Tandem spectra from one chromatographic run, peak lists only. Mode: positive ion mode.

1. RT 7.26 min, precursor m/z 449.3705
369.2961  100 | 447.2642  29
370.3037  29 | 355.9854  18
343.0175  17 | 130.1510  16
147.1154  16 | 330.1383  16
335.2305  15 | 394.3387  15

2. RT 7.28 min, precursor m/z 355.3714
338.3389  100 | 321.3097  25
295.2763  16 | 303.3080  15
171.9933  14 | 101.0401  13
353.3105  13 | 135.0037  13
340.3736  12 | 317.1725  12

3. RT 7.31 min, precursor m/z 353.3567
338.3401  100 | 351.3081  24
315.3007  16 | 191.1753  15
296.2758  15 | 182.0371  15
321.3126  14 | 260.9428  14
332.2943  13 | 162.1384  13

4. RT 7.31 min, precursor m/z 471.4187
391.3399  100 | 392.3412  25
195.1247  22 | 270.9734  21
167.8484  19 | 469.3879  19
177.1120  16 | 241.2411  16
448.1451  16 | 133.0824  16

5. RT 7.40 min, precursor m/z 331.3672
313.2755  100 | 239.2355  68
137.1297  33 | 240.2451  25
274.9355  17 | 228.1867  17
261.0495  16 | 111.1085  16
123.1186  16 | 125.1316  15

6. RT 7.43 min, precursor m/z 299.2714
196.1766  100 | 283.2725  92
239.2390  86 | 117.9605  80
139.1155  78 | 257.1573  71
297.2391  71 | 285.8067  69
213.9858  59 | 257.2530  51

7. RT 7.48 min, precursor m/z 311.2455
258.8767  100 | 109.0642  89
271.2681  89 | 251.0604  87
140.0770  85 | 136.0485  83
149.1305  83 | 150.0676  78
118.0836  76 | 211.1107  72

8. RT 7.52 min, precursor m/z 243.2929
213.1366  100 | 222.8966  96
103.0785  93 | 104.0789  79
219.9533  79 | 175.0312  77
111.1103  71 | 177.1649  71
186.1299  68 | 198.1575  68

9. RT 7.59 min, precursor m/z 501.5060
283.2570  100 | 469.0315  88
140.0648  71 | 226.9517  68
409.8351  66 | 227.9450  59
328.3106  59 | 225.9246  57
374.1843  56 | 90.9539  53

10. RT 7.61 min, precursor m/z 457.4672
455.3197  100 | 455.4479  80
331.1940  68 | 399.4516  68
411.2178  63 | 455.3715  59
121.1080  58 | 441.3826  58
454.4632  58 | 339.1906  57

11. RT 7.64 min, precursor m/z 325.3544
285.2946  100 | 98.9981  96
111.0785  87 | 248.0921  83
317.7354  83 | 286.2634  79
282.3144  71 | 285.1295  65
285.2711  63 | 299.1418  63

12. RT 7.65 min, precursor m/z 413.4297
411.3362  100 | 316.1342  55
395.2908  52 | 279.9255  47
329.7762  45 | 243.7545  44
254.0101  41 | 398.6728  39
261.0545  35 | 161.1032  34

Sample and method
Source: Homo sapiens
Instrument: maXis
Run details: material: skin swab; extract: ethanol-water (1:1); clinical group: healthy; method: electrospray ionization (positive), C18 reverse phase, maXis Impact
Study: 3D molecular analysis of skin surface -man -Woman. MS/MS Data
